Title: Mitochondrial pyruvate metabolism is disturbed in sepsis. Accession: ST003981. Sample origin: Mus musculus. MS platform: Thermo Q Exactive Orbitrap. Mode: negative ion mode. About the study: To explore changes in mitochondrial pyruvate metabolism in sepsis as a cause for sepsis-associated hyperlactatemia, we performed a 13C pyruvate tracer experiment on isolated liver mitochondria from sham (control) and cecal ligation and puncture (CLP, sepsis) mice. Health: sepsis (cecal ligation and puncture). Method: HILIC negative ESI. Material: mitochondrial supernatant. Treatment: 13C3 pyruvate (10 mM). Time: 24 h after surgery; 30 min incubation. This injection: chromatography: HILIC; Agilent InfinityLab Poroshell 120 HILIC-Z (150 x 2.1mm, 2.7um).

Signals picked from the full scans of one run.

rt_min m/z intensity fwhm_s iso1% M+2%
23.89 343.222 3.7e5 25 - -
23.90 510.328 3.1e5 9 - -
23.91 242.175 8.3e6 19 - -
23.92 313.212 3.0e6 22 - -
23.92 216.132 4.4e5 17 - -
23.92 206.155 3.8e5 24 - -
23.94 242.145 1.4e6 4 - -
23.94 345.274 3.1e5 38 - -
23.95 224.092 2.3e6 15 - -
23.95 243.178 1.2e6 15 - -
23.95 327.263 1.1e6 25 28 -
23.95 582.449 7.5e5 13 - -
23.95 484.310 5.1e5 11 - -
23.95 413.301 4.1e5 41 - -
23.95 487.302 3.6e5 18 - -
23.95 415.316 3.4e5 17 - -
23.96 196.134 5.7e6 21 - -
23.96 192.139 1.1e6 32 - -
23.96 314.215 5.3e5 24 - -
23.96 515.297 3.0e5 10 - -
23.97 283.173 4.5e5 38 - -
23.97 210.066 4.5e5 65 - -
23.98 241.108 3.4e5 22 - -
23.98 199.153 3.1e5 11 - -
23.98 225.095 3.1e5 13 - -
23.99 197.137 7.9e5 18 - -
23.99 253.191 7.1e5 17 - -
23.99 264.123 7.1e5 7 - -
24.00 483.307 1.9e6 11 - -
24.00 324.141 1.7e6 14 16 -
24.00 483.270 6.3e5 12 - -
24.00 97.066 4.9e5 19 - -
24.01 343.063 3.7e5 18 - -
24.02 272.149 1.6e6 22 - -
24.02 114.092 1.4e6 27 - -
24.02 471.307 8.3e5 23 33 -
24.02 555.329 4.4e5 48 - -
24.02 275.204 4.1e5 15 - -
24.03 342.063 5.2e6 17 11 -
24.03 243.136 1.6e6 15 - -
24.03 557.345 1.0e6 14 35 -
24.03 316.138 3.9e5 28 - -
24.03 513.318 3.3e5 29 - -
24.04 452.213 3.4e6 16 18 -
24.04 355.258 1.5e6 14 - -
24.04 354.190 1.3e6 17 - -
24.04 487.292 7.5e5 11 - -
24.04 278.115 6.2e5 18 - -
24.04 315.227 4.7e5 26 - -
24.04 538.321 4.0e5 14 - -
24.04 486.326 3.6e5 10 - -
24.05 242.147 1.3e6 14 22 -
24.05 507.269 8.1e5 11 25 -
24.05 305.134 7.5e5 17 - -
24.05 525.318 4.6e5 21 - -
24.05 596.428 4.0e5 13 - -
24.05 331.230 3.6e5 17 - -
24.05 340.068 3.3e5 11 - -
24.05 570.412 3.0e5 12 - -
24.05 255.207 3.0e5 13 - -
24.06 242.131 1.1e6 19 - -
24.06 242.127 5.4e5 14 - -
24.06 338.126 4.8e5 15 - -
24.07 285.261 7.6e6 15 8 -
24.07 274.201 2.3e6 17 - -
24.07 198.150 2.1e6 21 - -
24.07 140.108 1.6e6 18 - -
24.07 271.084 1.0e6 126 - -
24.07 247.154 4.7e5 15 - -
24.07 241.155 4.4e5 67 - -
24.07 327.116 3.7e5 15 - -
24.07 242.238 3.3e5 10 - -
24.07 166.051 3.3e5 63 - -
24.08 242.134 2.4e6 10 - -
24.08 537.318 1.6e6 13 - -
24.08 152.144 5.5e5 15 - -
24.08 356.261 3.7e5 13 - -
24.08 494.333 3.2e5 13 - -
24.09 242.146 2.4e6 15 - -
24.09 242.125 3.7e5 13 - -
24.09 380.246 3.4e5 13 - -
24.09 284.266 3.1e5 8 - -
24.09 286.201 3.1e5 26 - -
24.11 137.024 3.0e5 26 - -
24.11 330.227 1.9e6 15 - -
24.11 270.206 1.7e6 14 - -
24.12 513.354 1.0e6 12 30 -
24.12 527.333 6.8e5 18 - -
24.12 299.233 6.7e5 26 - -
24.12 330.146 4.4e5 15 - -
24.12 242.153 3.1e5 5 - -
24.13 270.087 1.5e6 129 - -
24.13 199.108 3.5e5 11 - -
24.13 167.071 3.3e5 24 - -
24.14 264.123 5.0e5 4 - -
24.15 257.158 3.0e5 12 - -
24.16 524.333 3.0e5 5 - -
24.17 251.131 6.2e5 16 - -
24.17 303.199 3.4e5 14 - -
24.18 185.129 3.2e5 22 - -
24.19 281.186 1.2e6 35 - -
24.19 411.285 3.3e5 11 - -
24.19 253.143 3.0e5 6 - -
24.20 270.170 3.7e6 35 - -
24.20 226.136 1.5e6 12 - -
24.20 270.091 1.3e6 127 - -
24.20 324.191 7.5e5 15 - -
24.21 199.134 1.1e6 25 - -
24.21 437.221 5.8e5 3 - -
24.22 226.137 2.4e6 9 - -
24.22 135.045 3.3e5 7 - -
24.23 100.934 1.0e7 369 - -
24.23 467.275 3.9e5 14 - -
24.23 298.184 3.7e5 10 - -
24.23 542.353 3.6e5 33 - -
24.23 160.893 3.3e5 64 - -
24.23 322.164 3.0e5 8 - -
24.24 497.359 1.1e6 13 34 -
24.24 255.072 3.7e5 68 - -
24.25 467.312 1.5e6 14 24 -
24.25 491.273 1.4e6 9 27 -
24.25 455.311 1.3e6 17 - -
24.25 485.359 3.7e5 19 - -
24.25 501.281 3.2e5 30 - -
24.26 226.138 5.3e6 7 - -
24.26 297.180 1.8e6 18 - -
24.26 508.339 8.9e5 22 - -
24.26 554.417 3.3e5 7 - -
24.27 326.068 1.9e6 14 - -
24.27 311.121 9.1e5 16 - -
24.27 271.173 6.2e5 32 - -
24.27 388.196 4.5e5 30 - -
24.27 289.139 3.8e5 22 - -
24.27 380.076 3.5e5 18 - -
24.27 399.249 3.2e5 19 - -
24.28 436.218 7.7e6 15 15 8
24.28 128.108 4.5e6 9 8 -
24.28 521.323 1.7e6 15 30 -
24.28 541.349 1.1e6 36 - -
24.28 553.312 6.8e5 13 - -
24.28 524.370 6.0e5 5 - -
24.28 453.279 5.4e5 4 - -
24.28 580.433 5.3e5 18 - -
24.28 497.286 4.3e5 33 - -
24.28 429.259 4.2e5 19 - -
24.28 342.154 3.7e5 34 - -
24.28 586.334 3.1e5 10 - -
24.29 475.278 1.0e7 15 - -
24.29 523.339 1.6e6 36 - -
24.29 322.131 1.3e6 23 - -
24.29 264.118 5.1e5 20 - -
24.29 372.033 3.3e5 14 - -
24.30 182.155 3.0e6 18 13 -
24.30 262.120 1.5e6 20 - -
24.30 326.159 9.0e5 53 - -
24.30 493.327 8.8e5 22 - -
24.30 284.102 8.4e5 22 - -
24.30 242.134 5.5e5 6 - -
24.30 133.924 4.3e5 75 - -
24.30 170.122 3.6e5 16 - -
24.30 336.147 3.4e5 19 - -
24.31 227.142 3.2e6 18 13 -
24.31 453.278 4.6e5 3 - -
24.31 570.340 4.0e5 22 - -
24.31 484.302 3.6e5 14 - -
24.31 170.115 3.5e5 18 - -
24.31 309.150 7.5e5 20 - -
24.31 628.282 5.4e5 19 - -
24.31 456.305 4.6e5 14 - -
24.31 401.264 3.5e5 27 - -
24.31 453.317 3.3e5 12 - -
24.32 525.354 2.4e6 31 - -
24.32 226.152 2.4e6 15 - -
24.32 465.296 3.8e5 13 - -
24.32 477.285 3.8e5 15 - -
24.32 636.495 3.3e5 15 - -
24.32 102.932 3.1e5 29 - -
24.33 226.157 6.1e5 14 - -
24.34 228.148 4.6e6 17 - -
24.34 126.129 2.3e6 17 - -
24.34 226.234 6.0e5 15 - -
24.34 226.121 4.4e5 5 - -
24.34 226.166 4.0e5 9 - -
24.34 226.175 3.3e5 5 - -
24.35 308.146 4.4e6 23 - -
24.35 509.323 5.2e5 29 - -
24.36 455.302 4.0e6 14 - -
24.36 284.149 2.0e6 25 - -
24.36 652.490 1.1e6 18 54 -
24.36 324.120 8.4e5 19 - -
24.36 456.315 4.4e5 19 - -
24.36 538.349 3.8e5 23 - -
24.36 508.347 3.5e5 12 - -
24.36 436.317 3.2e5 14 - -
24.36 439.280 3.2e5 23 - -
24.36 553.349 3.1e5 17 - -
24.37 226.150 4.6e6 15 13 -
24.37 128.108 3.8e6 11 - -
24.37 539.333 1.4e6 29 - -
24.37 226.155 9.2e5 9 - -
24.37 724.412 8.0e5 14 50 -
24.37 229.151 6.9e5 17 - -
24.37 450.234 4.6e5 24 - -
24.37 225.683 4.2e5 9 - -
24.38 476.282 2.6e6 14 - -
24.38 406.207 6.4e5 17 - -
24.38 468.307 3.9e5 13 - -
24.39 507.344 1.0e6 27 - -
24.39 481.291 4.8e5 35 - -
24.39 524.342 4.5e5 37 - -
24.39 229.154 4.2e5 18 - -
24.39 507.269 3.7e5 11 - -
24.39 285.152 3.6e5 20 - -
24.39 207.122 3.3e5 22 - -
24.39 285.189 3.2e5 11 - -
24.40 528.328 3.7e5 26 - -
24.41 495.343 6.8e5 23 - -
24.41 540.365 4.9e5 22 - -
24.42 522.354 3.1e5 22 - -
24.43 258.134 8.9e6 15 14 -
24.43 226.180 5.9e5 15 - -
24.43 437.222 5.9e5 9 - -
24.44 427.280 3.5e5 18 - -
24.44 110.025 3.2e5 10 - -
24.45 102.028 4.4e5 33 - -
24.45 338.159 3.2e5 7 - -
24.46 512.334 1.7e6 13 26 -
24.46 415.243 3.8e5 15 - -
24.47 226.140 2.8e6 6 - -
24.47 301.175 6.1e5 19 - -
24.47 241.191 4.9e5 31 - -
24.49 310.125 4.0e5 33 - -
24.50 101.024 1.0e7 58 - -
24.50 134.025 3.7e5 193 - -
24.51 200.129 4.0e6 17 12 -
24.51 323.196 3.4e5 19 - -
24.51 309.217 3.0e5 15 - -
24.51 497.322 6.3e5 27 - -
24.51 243.123 4.7e5 19 - -
24.51 299.196 4.1e5 24 - -
24.51 286.265 3.8e5 21 - -
24.51 536.370 3.3e5 10 - -
24.53 267.170 4.4e5 41 - -
24.53 540.337 4.4e5 29 - -
24.54 285.181 1.2e6 31 - -
24.54 345.201 3.4e5 14 - -
24.55 481.327 5.3e5 19 - -
24.56 526.358 6.6e5 34 - -
24.58 574.386 8.4e5 14 36 -
24.58 327.191 8.1e5 22 - -
24.58 248.165 3.0e5 18 - -
24.59 208.098 3.9e5 39 - -
24.61 301.248 7.0e5 24 - -
24.61 370.258 5.8e5 22 - -
24.61 259.173 3.7e5 25 - -
24.62 510.363 3.9e5 13 - -
24.62 154.124 3.8e5 21 - -
24.64 258.170 2.3e6 29 - -
24.64 191.108 4.9e5 17 - -
24.65 283.201 5.0e5 36 - -
24.66 309.180 3.3e5 25 - -
24.66 203.056 3.2e5 26 - -
24.67 566.454 2.4e6 18 34 -
24.67 340.303 9.3e5 32 - -
24.67 234.113 5.9e5 16 - -
24.68 400.325 3.3e6 30 - -
24.68 270.206 1.3e6 31 22 -
24.68 312.126 1.3e6 13 25 -
24.68 292.154 1.1e6 45 - -
24.68 330.190 7.0e5 36 - -
24.68 341.279 4.0e5 14 - -
24.68 367.295 3.0e5 13 - -
24.69 251.176 5.8e5 18 - -
24.69 245.158 3.0e5 11 - -
24.70 195.102 3.0e5 26 - -
24.71 142.124 5.3e6 18 - -
24.71 511.339 3.3e6 32 27 -
24.71 320.162 1.2e6 21 - -
24.71 338.268 6.5e5 32 - -
24.71 156.099 5.9e5 10 - -
24.71 322.159 3.9e5 20 - -
24.71 265.131 3.8e5 17 - -
24.71 169.051 3.3e5 105 - -
24.71 454.280 3.2e5 10 - -
24.71 140.144 3.2e5 11 - -
24.71 237.149 3.0e5 14 - -
24.72 311.168 6.6e5 27 - -
24.72 241.127 6.1e5 18 - -
24.72 166.124 5.4e5 16 - -
24.73 339.300 4.5e6 31 - -
24.73 225.113 3.5e5 37 - -
24.73 278.139 3.2e5 50 - -
24.73 336.180 3.1e5 83 - -
24.73 344.206 5.5e6 21 18 -
24.73 184.134 3.4e6 17 10 -
24.73 328.175 1.0e6 137 - -
24.73 225.132 4.8e5 34 - -
24.73 143.127 4.4e5 20 - -
24.74 242.175 7.5e6 22 14 -
24.74 197.118 1.9e6 29 - -
24.74 289.164 9.0e5 24 - -
24.74 385.269 7.4e5 21 - -
24.74 167.071 7.0e5 22 - -
24.74 340.284 4.0e5 19 - -
24.74 456.296 4.0e5 14 - -
24.74 175.061 3.6e5 102 - -
24.75 240.123 3.8e6 24 - -
24.75 401.328 4.0e5 31 - -
24.76 343.258 4.0e6 17 21 -
24.76 370.185 1.4e6 20 20 -
24.76 226.140 4.6e5 4 - -
24.77 310.164 3.3e6 41 - -
24.77 357.310 3.2e5 35 - -
24.78 225.160 6.4e5 19 - -
24.78 241.144 3.3e5 13 - -
24.80 340.138 9.0e5 13 - -
24.80 267.207 7.2e5 18 - -
24.80 345.274 6.7e5 33 - -
24.80 271.154 3.1e5 33 - -
24.81 306.181 6.6e5 15 - -
24.82 266.139 2.1e6 29 15 -
24.83 283.238 1.3e6 20 - -
24.83 328.230 3.0e5 13 - -
24.84 243.170 4.1e6 16 12 -
24.84 138.092 8.2e5 15 - -
24.84 303.199 3.7e5 50 - -
24.85 285.253 6.7e5 34 - -
24.85 156.106 5.4e5 24 - -
24.85 331.230 3.6e5 19 - -
24.85 398.126 3.2e5 10 - -
24.86 324.143 9.4e5 13 - -
24.86 239.111 4.6e5 13 - -
24.86 158.107 4.2e5 24 - -
24.87 352.156 7.4e5 124 - -
24.87 340.174 7.3e5 59 - -
24.87 411.121 6.2e5 13 - -
24.88 312.180 4.2e6 64 - -
24.88 302.196 2.0e6 76 - -
24.88 213.149 9.3e5 17 - -
24.88 334.177 4.7e5 38 - -
24.88 157.100 3.9e5 23 - -
24.88 227.176 3.4e5 58 - -
24.89 238.108 3.6e6 13 - -
24.89 296.149 1.4e6 27 18 -
24.89 315.227 7.2e5 21 - -
24.89 220.097 6.4e5 18 - -
24.89 181.123 3.5e5 76 - -
24.89 241.155 3.5e5 45 - -
24.89 114.020 3.0e5 65 - -
24.90 209.118 7.4e5 33 - -
24.90 316.175 3.1e5 17 - -
24.91 142.095 3.5e6 21 - -
24.91 255.207 6.8e5 20 - -
24.93 313.183 7.2e5 70 - -
24.93 556.360 5.5e5 13 - -
24.93 72.993 3.9e5 131 - -
24.93 312.144 3.7e5 38 - -
24.95 229.163 1.8e6 30 - -
24.95 306.133 5.6e5 14 - -
24.95 236.096 4.4e5 10 - -
24.95 200.093 3.5e5 129 - -
24.97 427.317 4.1e5 30 - -
24.97 316.167 3.7e5 24 - -
24.98 375.277 1.2e6 28 23 31
24.98 341.206 6.9e5 51 - -
24.98 226.139 3.9e5 32 - -
24.98 323.196 3.9e5 91 - -
24.99 211.153 2.5e6 42 - -
25.00 329.206 1.0e6 23 - -
25.00 172.134 3.8e5 81 - -
25.00 315.199 3.2e5 40 - -
25.00 574.386 3.2e5 12 - -
25.02 268.154 4.5e6 25 - -
25.02 509.359 1.9e6 17 32 -
25.02 321.180 6.7e5 14 - -
25.02 237.160 5.0e5 37 - -
25.02 483.307 3.5e5 27 - -
25.02 402.296 3.1e5 13 - -
25.03 345.201 3.3e5 16 - -
25.04 178.124 4.1e5 28 - -
25.04 174.019 3.3e5 37 - -
25.05 143.108 6.1e6 21 - -
25.06 254.175 4.9e6 20 15 -
25.06 153.092 6.7e5 33 - -
25.06 253.168 5.4e5 18 - -
25.06 277.191 5.0e5 22 - -
25.06 152.072 3.1e5 88 - -
25.07 281.194 8.5e6 24 7 -
25.07 347.232 1.7e6 17 24 -
25.07 269.158 6.6e5 22 - -
25.07 255.171 5.4e5 48 - -
25.08 356.079 3.2e5 12 - -
25.10 144.111 5.8e5 14 - -
25.11 354.190 2.6e6 14 - -
25.11 407.254 5.0e5 20 - -
25.11 338.159 3.6e5 20 - -
25.11 393.201 3.4e5 12 - -
25.11 280.183 3.4e5 8 - -
25.12 318.182 9.4e5 23 - -
25.12 128.072 7.4e5 26 - -
